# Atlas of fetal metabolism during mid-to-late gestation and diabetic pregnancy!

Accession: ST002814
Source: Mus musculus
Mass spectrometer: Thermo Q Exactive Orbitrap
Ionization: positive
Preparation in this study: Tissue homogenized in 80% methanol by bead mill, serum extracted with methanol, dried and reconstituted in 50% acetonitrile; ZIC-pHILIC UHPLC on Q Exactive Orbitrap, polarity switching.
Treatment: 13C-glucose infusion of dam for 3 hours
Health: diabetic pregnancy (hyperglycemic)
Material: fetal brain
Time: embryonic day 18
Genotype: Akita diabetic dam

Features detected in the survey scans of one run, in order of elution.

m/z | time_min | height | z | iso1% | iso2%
359.1831 | 5.35 | 5.0e4 | - | - | -
245.0890 | 5.35 | 4.5e4 | - | - | -
244.1338 | 5.35 | 4.0e4 | - | - | -
201.0194 | 5.35 | 4.0e4 | - | - | -
538.0935 | 5.35 | 3.1e4 | - | - | -
244.1168 | 5.35 | 2.8e4 | - | - | -
238.1276 | 5.35 | 2.8e4 | - | - | -
260.0689 | 5.35 | 2.7e4 | - | - | -
278.1335 | 5.35 | 2.7e4 | - | - | -
452.1217 | 5.35 | 2.4e4 | - | - | -
406.1800 | 5.35 | 2.2e4 | - | - | -
198.1231 | 5.35 | 2.0e4 | - | - | -
227.0689 | 5.35 | 1.8e4 | - | - | -
616.0699 | 5.35 | 1.8e4 | - | - | -
192.0860 | 5.35 | 1.7e4 | - | - | -
231.1425 | 5.35 | 1.6e4 | - | - | -
148.1159 | 5.35 | 1.6e4 | - | - | -
304.2470 | 5.35 | 1.4e4 | - | - | -
222.0964 | 5.40 | 1.9e5 | 1 | 8 | -
212.0589 | 5.40 | 1.6e5 | - | - | -
212.0859 | 5.40 | 1.6e5 | - | - | -
212.0138 | 5.40 | 1.6e5 | - | - | -
212.0837 | 5.40 | 1.4e5 | - | - | -
212.1771 | 5.40 | 1.3e5 | - | - | -
204.0860 | 5.40 | 1.1e5 | - | - | -
158.0443 | 5.40 | 7.2e4 | - | - | -
188.1275 | 5.40 | 6.3e4 | - | - | -
292.1489 | 5.40 | 5.8e4 | - | - | -
238.0736 | 5.40 | 5.6e4 | - | - | -
212.1111 | 5.40 | 5.5e4 | - | - | -
396.1071 | 5.40 | 5.0e4 | - | - | -
217.0674 | 5.40 | 4.2e4 | - | - | -
203.1019 | 5.40 | 3.6e4 | - | - | -
212.1352 | 5.40 | 3.5e4 | - | - | -
197.0528 | 5.40 | 3.1e4 | - | - | -
216.0971 | 5.40 | 3.0e4 | - | - | -
404.9835 | 5.40 | 2.8e4 | - | - | -
435.2069 | 5.40 | 2.4e4 | - | - | -
104.0426 | 5.40 | 2.3e4 | - | - | -
104.0594 | 5.40 | 1.8e4 | - | - | -
150.1201 | 5.40 | 1.5e4 | - | - | -
95.0606 | 5.40 | 1.4e4 | - | - | -
213.1590 | 5.40 | 1.4e4 | - | - | -
339.1747 | 5.45 | 4.6e4 | - | - | -
422.1029 | 5.45 | 4.2e4 | - | - | -
177.0863 | 5.45 | 3.7e4 | - | - | -
252.0855 | 5.45 | 3.1e4 | - | - | -
182.1017 | 5.45 | 2.7e4 | - | - | -
500.2947 | 5.45 | 2.4e4 | - | - | -
230.1128 | 5.45 | 2.1e4 | - | - | -
312.1639 | 5.45 | 2.0e4 | - | - | -
348.0656 | 5.45 | 2.0e4 | - | - | -
152.0371 | 5.45 | 1.6e4 | - | - | -
84.0811 | 5.50 | 1.3e5 | - | - | -
130.0687 | 5.50 | 1.3e5 | - | - | -
356.2164 | 5.50 | 1.2e5 | 1 | 17 | -
130.1011 | 5.50 | 1.1e5 | - | - | -
130.0798 | 5.50 | 9.3e4 | - | - | -
378.1312 | 5.50 | 7.4e4 | - | - | -
118.1033 | 5.50 | 6.8e4 | - | - | -
130.0496 | 5.50 | 4.2e4 | - | - | -
212.0722 | 5.50 | 2.9e4 | - | - | -
172.0363 | 5.50 | 2.8e4 | - | - | -
272.0881 | 5.50 | 2.5e4 | - | - | -
391.1805 | 5.50 | 2.0e4 | - | - | -
104.0989 | 5.50 | 1.9e4 | - | - | -
147.0469 | 5.50 | 1.3e4 | - | - | -
118.0827 | 5.55 | 1.8e5 | - | - | -
118.0817 | 5.55 | 1.6e5 | - | - | -
130.0808 | 5.55 | 1.5e5 | - | - | -
118.0683 | 5.55 | 7.2e4 | - | - | -
155.0098 | 5.55 | 6.0e4 | - | - | -
304.1489 | 5.55 | 5.7e4 | - | - | -
398.1652 | 5.55 | 5.0e4 | - | - | -
266.1228 | 5.55 | 4.7e4 | - | - | -
244.1100 | 5.55 | 4.3e4 | - | - | -
282.0475 | 5.55 | 4.1e4 | - | - | -
130.0781 | 5.55 | 4.0e4 | - | - | -
196.0962 | 5.55 | 3.2e4 | - | - | -
164.0734 | 5.55 | 3.1e4 | - | - | -
130.0750 | 5.55 | 3.0e4 | - | - | -
288.2017 | 5.55 | 2.9e4 | - | - | -
162.0496 | 5.55 | 2.4e4 | - | - | -
284.0880 | 5.55 | 2.3e4 | - | - | -
247.1280 | 5.55 | 2.2e4 | - | - | -
353.1904 | 5.55 | 2.2e4 | - | - | -
196.0630 | 5.55 | 2.1e4 | - | - | -
162.0215 | 5.55 | 2.1e4 | - | - | -
400.1132 | 5.55 | 1.8e4 | - | - | -
347.1545 | 5.55 | 1.8e4 | - | - | -
180.1588 | 5.55 | 1.6e4 | - | - | -
212.1290 | 5.61 | 1.7e5 | - | - | -
118.0531 | 5.61 | 1.5e5 | - | - | -
194.1016 | 5.61 | 1.3e5 | - | - | -
131.0831 | 5.61 | 1.1e5 | - | - | -
300.1904 | 5.61 | 9.0e4 | - | - | -
352.1694 | 5.61 | 7.6e4 | - | - | -
351.1746 | 5.61 | 6.7e4 | - | - | -
244.0790 | 5.61 | 6.5e4 | - | - | -
130.0652 | 5.61 | 5.6e4 | - | - | -
245.0758 | 5.61 | 5.0e4 | - | - | -
130.0958 | 5.61 | 4.9e4 | - | - | -
334.1746 | 5.61 | 3.9e4 | - | - | -
478.1450 | 5.61 | 3.9e4 | - | - | -
413.1761 | 5.61 | 3.5e4 | - | - | -
477.1605 | 5.61 | 2.9e4 | - | - | -
130.0941 | 5.61 | 2.9e4 | - | - | -
186.0755 | 5.61 | 2.8e4 | - | - | -
283.0315 | 5.61 | 2.4e4 | - | - | -
104.0823 | 5.61 | 2.2e4 | - | - | -
135.0663 | 5.61 | 1.9e4 | - | - | -
200.1208 | 5.61 | 1.6e4 | - | - | -
368.2164 | 5.66 | 1.1e5 | 1 | 20 | -
281.1344 | 5.66 | 9.8e4 | - | - | -
364.1698 | 5.66 | 8.2e4 | - | - | -
235.0915 | 5.66 | 7.6e4 | - | - | -
259.1642 | 5.66 | 6.1e4 | - | - | -
152.0676 | 5.66 | 6.0e4 | - | - | -
244.1281 | 5.66 | 5.7e4 | - | - | -
171.0891 | 5.66 | 5.0e4 | - | - | -
212.1078 | 5.66 | 4.6e4 | - | - | -
216.1223 | 5.66 | 3.2e4 | - | - | -
196.0798 | 5.66 | 2.7e4 | - | - | -
112.0756 | 5.66 | 2.7e4 | - | - | -
81.0451 | 5.66 | 2.3e4 | - | - | -
100.1122 | 5.66 | 2.1e4 | - | - | -
103.0503 | 5.66 | 2.1e4 | - | - | -
233.1486 | 5.66 | 1.9e4 | - | - | -
70.0655 | 5.71 | 2.0e5 | - | - | -
116.1017 | 5.71 | 1.1e5 | - | - | -
257.0732 | 5.71 | 1.0e5 | - | - | -
786.1608 | 5.71 | 5.5e4 | - | - | -
273.0471 | 5.71 | 3.9e4 | - | - | -
174.0495 | 5.71 | 3.6e4 | - | - | -
167.0908 | 5.71 | 3.4e4 | - | - | -
130.0978 | 5.71 | 3.4e4 | - | - | -
252.1179 | 5.71 | 2.5e4 | - | - | -
130.1261 | 5.77 | 1.4e5 | 1 | 13 | -
359.1544 | 5.77 | 1.1e5 | - | - | -
290.2677 | 5.77 | 1.5e4 | - | - | -
316.1141 | 5.82 | 8.9e4 | - | - | -
267.1187 | 5.82 | 7.2e4 | - | - | -
350.1539 | 5.82 | 5.5e4 | - | - | -
337.1587 | 5.82 | 4.7e4 | - | - | -
381.1783 | 5.82 | 4.5e4 | - | - | -
174.0381 | 5.82 | 3.1e4 | - | - | -
354.2007 | 5.87 | 1.4e5 | 1 | 22 | -
160.0963 | 5.87 | 1.3e5 | - | - | -
212.1750 | 5.87 | 1.1e5 | - | - | -
116.0473 | 5.87 | 1.1e5 | - | - | -
309.1464 | 5.87 | 1.1e5 | - | - | -
116.0347 | 5.87 | 7.2e4 | - | - | -
116.0944 | 5.87 | 7.2e4 | - | - | -
116.0402 | 5.87 | 6.3e4 | - | - | -
115.9662 | 5.87 | 5.7e4 | - | - | -
224.0579 | 5.87 | 4.1e4 | - | - | -
320.1589 | 5.87 | 3.0e4 | - | - | -
173.0803 | 5.87 | 2.7e4 | - | - | -
115.0503 | 5.92 | 1.9e5 | - | - | -
286.1747 | 5.92 | 1.3e5 | 1 | 19 | -
219.1331 | 5.92 | 1.2e5 | - | - | -
234.1430 | 5.92 | 1.1e5 | - | - | -
254.1225 | 5.92 | 9.3e4 | - | - | -
157.0967 | 5.92 | 8.7e4 | - | - | -
272.0787 | 5.92 | 7.3e4 | - | - | -
160.0340 | 5.92 | 6.5e4 | - | - | -
498.2782 | 5.92 | 6.2e4 | - | - | -
154.0260 | 5.92 | 6.0e4 | - | - | -
146.1646 | 5.92 | 5.7e4 | - | - | -
253.1148 | 5.92 | 5.7e4 | - | - | -
235.1463 | 5.92 | 5.4e4 | - | - | -
217.1173 | 5.92 | 4.1e4 | - | - | -
218.1015 | 5.92 | 2.9e4 | - | - | -
379.1691 | 5.92 | 2.7e4 | - | - | -
71.0731 | 5.92 | 2.2e4 | - | - | -
198.0883 | 5.97 | 1.9e5 | - | - | -
147.0435 | 5.97 | 1.1e5 | - | - | -
297.1433 | 5.97 | 9.5e4 | - | - | -
119.0488 | 5.97 | 9.3e4 | - | - | -
123.0438 | 5.97 | 8.6e4 | - | - | -
372.0815 | 5.97 | 5.5e4 | - | - | -
211.1044 | 5.97 | 4.7e4 | - | - | -
155.0421 | 5.97 | 3.7e4 | - | - | -
387.1411 | 5.97 | 3.4e4 | - | - | -
174.0325 | 5.97 | 2.7e4 | - | - | -
226.0441 | 6.03 | 1.1e5 | - | - | -
284.0977 | 6.03 | 1.1e5 | - | - | -
204.0623 | 6.03 | 1.0e5 | - | - | -
182.1068 | 6.03 | 6.3e4 | - | - | -
174.1482 | 6.03 | 6.3e4 | - | - | -
393.1669 | 6.03 | 6.3e4 | - | - | -
182.1452 | 6.03 | 5.5e4 | - | - | -
371.1110 | 6.03 | 5.2e4 | - | - | -
306.0795 | 6.03 | 5.1e4 | - | - | -
190.1430 | 6.03 | 4.7e4 | - | - | -
445.1626 | 6.03 | 4.1e4 | - | - | -
220.0363 | 6.03 | 3.8e4 | - | - | -
183.0776 | 6.03 | 3.7e4 | - | - | -
119.0745 | 6.03 | 2.6e4 | - | - | -
428.2374 | 6.03 | 1.8e4 | - | - | -
158.0920 | 6.08 | 1.2e5 | - | - | -
330.1677 | 6.08 | 4.2e4 | - | - | -
111.0553 | 6.08 | 3.9e4 | - | - | -
90.0916 | 6.08 | 3.8e4 | - | - | -
97.9915 | 6.08 | 2.6e4 | - | - | -
188.0345 | 6.13 | 1.2e5 | - | - | -
160.1239 | 6.13 | 6.2e4 | - | - | -
182.0153 | 6.13 | 5.0e4 | - | - | -
168.0485 | 6.13 | 4.0e4 | - | - | -
160.0785 | 6.18 | 2.0e5 | - | - | -
160.1850 | 6.18 | 1.5e5 | - | - | -
213.0628 | 6.18 | 1.0e5 | - | - | -
369.2115 | 6.18 | 9.0e4 | - | - | -
175.0572 | 6.18 | 7.6e4 | - | - | -
116.0962 | 6.18 | 3.8e4 | - | - | -
101.0711 | 6.18 | 2.8e4 | - | - | -
141.1130 | 6.18 | 2.4e4 | - | - | -
160.1533 | 6.24 | 1.7e5 | - | - | -
160.1387 | 6.24 | 1.5e5 | - | - | -
162.0987 | 6.24 | 1.4e5 | - | - | -
247.1281 | 6.24 | 6.3e4 | - | - | -
139.0174 | 6.24 | 5.9e4 | - | - | -
123.0402 | 6.24 | 5.7e4 | - | - | -
270.1186 | 6.24 | 4.8e4 | - | - | -
246.1440 | 6.24 | 2.8e4 | - | - | -
407.1090 | 6.24 | 2.5e4 | - | - | -
230.1138 | 6.24 | 2.4e4 | - | - | -
279.0999 | 6.24 | 2.2e4 | - | - | -
596.2140 | 6.29 | 1.0e5 | - | - | -
152.0468 | 6.29 | 1.0e5 | - | - | -
161.1298 | 6.29 | 9.7e4 | - | - | -
146.1647 | 6.29 | 7.8e4 | - | - | -
146.0980 | 6.29 | 6.5e4 | - | - | -
176.1042 | 6.29 | 4.7e4 | - | - | -
175.1306 | 6.29 | 4.3e4 | - | - | -
102.0915 | 6.29 | 3.6e4 | - | - | -
166.0969 | 6.29 | 2.8e4 | - | - | -
155.0097 | 6.29 | 2.3e4 | - | - | -
234.9814 | 6.29 | 2.2e4 | - | - | -
160.1258 | 6.34 | 1.9e5 | - | - | -
162.1008 | 6.34 | 1.5e5 | - | - | -
162.1255 | 6.34 | 1.4e5 | - | - | -
162.0968 | 6.34 | 9.6e4 | - | - | -
279.1174 | 6.34 | 7.4e4 | - | - | -
228.1069 | 6.34 | 5.1e4 | - | - | -
144.1014 | 6.34 | 4.9e4 | - | - | -
160.1461 | 6.34 | 4.4e4 | - | - | -
145.0968 | 6.34 | 3.8e4 | - | - | -
112.0757 | 6.34 | 3.7e4 | - | - | -
275.1337 | 6.34 | 3.6e4 | - | - | -
386.1937 | 6.34 | 3.5e4 | - | - | -
199.0360 | 6.34 | 3.0e4 | - | - | -
106.0863 | 6.34 | 2.8e4 | - | - | -
170.1168 | 6.34 | 2.8e4 | - | - | -
163.0709 | 6.34 | 2.6e4 | - | - | -
224.1848 | 6.34 | 2.3e4 | - | - | -
124.0967 | 6.34 | 2.1e4 | - | - | -
269.0386 | 6.39 | 1.5e5 | - | - | -
183.0428 | 6.39 | 1.0e5 | - | - | -
398.1288 | 6.39 | 6.4e4 | - | - | -
160.1605 | 6.39 | 5.1e4 | - | - | -
146.1355 | 6.39 | 5.0e4 | - | - | -
230.0415 | 6.39 | 3.5e4 | - | - | -
213.0151 | 6.39 | 3.4e4 | - | - | -
334.1382 | 6.39 | 3.0e4 | - | - | -
291.0203 | 6.39 | 2.7e4 | - | - | -
166.1433 | 6.44 | 7.4e4 | - | - | -
342.2008 | 6.44 | 6.4e4 | - | - | -
262.1276 | 6.44 | 4.5e4 | - | - | -
480.1256 | 6.44 | 2.8e4 | - | - | -
171.0888 | 6.44 | 2.4e4 | - | - | -
238.0912 | 6.44 | 1.9e4 | - | - | -
129.0656 | 6.44 | 1.8e4 | - | - | -
413.0954 | 6.49 | 6.0e4 | - | - | -
344.0880 | 6.49 | 5.9e4 | - | - | -
168.0761 | 6.49 | 4.8e4 | - | - | -
164.0662 | 6.49 | 4.6e4 | - | - | -
202.0702 | 6.49 | 3.9e4 | - | - | -
127.0499 | 6.49 | 3.9e4 | - | - | -
206.0621 | 6.49 | 3.8e4 | - | - | -
254.0683 | 6.49 | 3.8e4 | - | - | -
260.0883 | 6.49 | 2.0e4 | - | - | -
100.0758 | 6.49 | 1.7e4 | - | - | -
169.1218 | 6.49 | 1.4e4 | - | - | -
198.0966 | 6.54 | 1.5e5 | 1 | 20 | -
225.0708 | 6.54 | 1.4e5 | - | - | -
240.1414 | 6.54 | 5.1e4 | - | - | -
190.0816 | 6.54 | 4.9e4 | - | - | -
351.1569 | 6.54 | 4.6e4 | - | - | -
330.1282 | 6.54 | 4.3e4 | - | - | -
209.0720 | 6.54 | 4.2e4 | - | - | -
150.0756 | 6.54 | 4.0e4 | - | - | -
219.0258 | 6.54 | 3.9e4 | - | - | -
136.0614 | 6.54 | 3.2e4 | - | - | -
104.0591 | 6.54 | 3.1e4 | - | - | -
329.0997 | 6.54 | 2.9e4 | - | - | -
142.0859 | 6.54 | 2.5e4 | - | - | -
145.0491 | 6.54 | 2.2e4 | - | - | -
179.0632 | 6.54 | 2.2e4 | - | - | -
305.1264 | 6.54 | 2.2e4 | - | - | -
414.1382 | 6.54 | 1.5e4 | - | - | -
210.0602 | 6.60 | 7.9e4 | - | - | -
248.1118 | 6.60 | 7.6e4 | - | - | -
192.0649 | 6.60 | 6.6e4 | - | - | -
332.0739 | 6.60 | 6.2e4 | - | - | -
252.1432 | 6.60 | 5.8e4 | - | - | -
208.0445 | 6.60 | 4.0e4 | - | - | -
174.0392 | 6.60 | 3.3e4 | - | - | -
360.1385 | 6.60 | 2.5e4 | - | - | -
244.1170 | 6.60 | 2.2e4 | - | - | -
487.2115 | 6.60 | 2.0e4 | - | - | -
231.1228 | 6.60 | 1.8e4 | - | - | -
272.1328 | 6.60 | 1.8e4 | - | - | -
118.1002 | 6.60 | 1.5e4 | - | - | -
440.2039 | 6.65 | 1.2e5 | 1 | 19 | -
288.1372 | 6.65 | 9.3e4 | - | - | -
255.1167 | 6.65 | 7.6e4 | - | - | -
200.1123 | 6.65 | 7.1e4 | - | - | -
350.1000 | 6.65 | 6.4e4 | - | - | -
254.1136 | 6.65 | 5.3e4 | - | - | -
189.1058 | 6.65 | 5.0e4 | - | - | -
382.1987 | 6.65 | 3.9e4 | - | - | -
190.1180 | 6.65 | 2.8e4 | - | - | -
104.0829 | 6.65 | 2.6e4 | - | - | -
416.1545 | 6.65 | 2.6e4 | - | - | -
165.0752 | 6.65 | 2.6e4 | - | - | -
349.0463 | 6.65 | 2.4e4 | - | - | -
190.0492 | 6.65 | 2.4e4 | - | - | -
159.0759 | 6.65 | 1.6e4 | - | - | -
211.0877 | 6.70 | 1.7e5 | - | - | -
292.1015 | 6.70 | 1.5e5 | - | - | -
120.0295 | 6.70 | 1.4e5 | - | - | -
304.0990 | 6.70 | 1.4e5 | 1 | 24 | 15
204.0972 | 6.70 | 1.2e5 | - | - | -
164.0288 | 6.70 | 1.2e5 | - | - | -
384.1482 | 6.70 | 8.6e4 | - | - | -
253.1102 | 6.70 | 7.9e4 | - | - | -
221.0415 | 6.70 | 6.9e4 | - | - | -
120.0463 | 6.70 | 6.7e4 | - | - | -
208.0776 | 6.70 | 5.6e4 | - | - | -
219.0969 | 6.70 | 5.3e4 | - | - | -
372.0821 | 6.70 | 4.3e4 | - | - | -
387.0173 | 6.70 | 4.2e4 | - | - | -
277.0881 | 6.70 | 3.6e4 | - | - | -
277.0990 | 6.70 | 3.0e4 | - | - | -
285.1274 | 6.70 | 3.0e4 | - | - | -
401.1752 | 6.70 | 2.9e4 | - | - | -
280.1087 | 6.70 | 2.9e4 | - | - | -
194.1382 | 6.70 | 2.8e4 | - | - | -
432.2350 | 6.70 | 2.7e4 | - | - | -
244.0476 | 6.70 | 2.7e4 | - | - | -
429.1569 | 6.70 | 2.6e4 | - | - | -
345.1672 | 6.70 | 2.5e4 | - | - | -
191.1096 | 6.70 | 2.4e4 | - | - | -
104.0986 | 6.70 | 2.3e4 | - | - | -
256.1200 | 6.70 | 2.3e4 | - | - | -
359.1824 | 6.70 | 2.0e4 | - | - | -
574.0918 | 6.70 | 1.8e4 | - | - | -
215.1381 | 6.70 | 1.6e4 | - | - | -
120.0485 | 6.75 | 2.0e5 | - | - | -
205.1176 | 6.75 | 1.9e5 | - | - | -
274.0906 | 6.75 | 1.9e5 | 1 | 21 | -
406.1302 | 6.75 | 1.9e5 | 1 | 16 | -
212.1049 | 6.75 | 1.6e5 | - | - | -
314.0832 | 6.75 | 1.5e5 | - | - | -
176.1275 | 6.75 | 1.2e5 | - | - | -
213.0937 | 6.75 | 1.2e5 | - | - | -
198.0423 | 6.75 | 1.0e5 | - | - | -
212.0153 | 6.75 | 1.0e5 | - | - | -
193.0941 | 6.75 | 8.5e4 | - | - | -
302.1432 | 6.75 | 7.6e4 | - | - | -
301.1414 | 6.75 | 6.8e4 | - | - | -
212.1079 | 6.75 | 6.2e4 | - | - | -
411.1591 | 6.75 | 6.2e4 | - | - | -
260.1707 | 6.75 | 5.9e4 | - | - | -
212.0729 | 6.75 | 5.3e4 | - | - | -
212.1365 | 6.75 | 4.7e4 | - | - | -
313.1221 | 6.75 | 4.3e4 | - | - | -
402.1885 | 6.75 | 4.1e4 | - | - | -
543.1807 | 6.75 | 4.1e4 | - | - | -
155.0421 | 6.75 | 3.7e4 | - | - | -
212.1140 | 6.75 | 3.6e4 | - | - | -
268.0836 | 6.75 | 3.4e4 | - | - | -
209.0680 | 6.75 | 3.1e4 | - | - | -
102.0823 | 6.75 | 3.1e4 | - | - | -
422.1040 | 6.75 | 2.9e4 | - | - | -
191.1721 | 6.75 | 2.6e4 | - | - | -
358.1956 | 6.80 | 1.6e5 | 1 | 16 | -
302.1333 | 6.80 | 1.6e5 | 1 | 14 | -
233.0622 | 6.80 | 1.6e5 | 1 | 21 | -
174.0756 | 6.80 | 1.3e5 | - | - | -
181.0326 | 6.80 | 1.2e5 | - | - | -
213.0842 | 6.80 | 8.8e4 | - | - | -
503.2062 | 6.80 | 7.5e4 | - | - | -
84.0448 | 6.80 | 6.7e4 | - | - | -
173.0915 | 6.80 | 6.3e4 | - | - | -
239.1226 | 6.80 | 5.7e4 | - | - | -
187.1070 | 6.80 | 5.3e4 | - | - | -
232.0420 | 6.80 | 5.1e4 | - | - | -
346.1228 | 6.80 | 4.7e4 | - | - | -
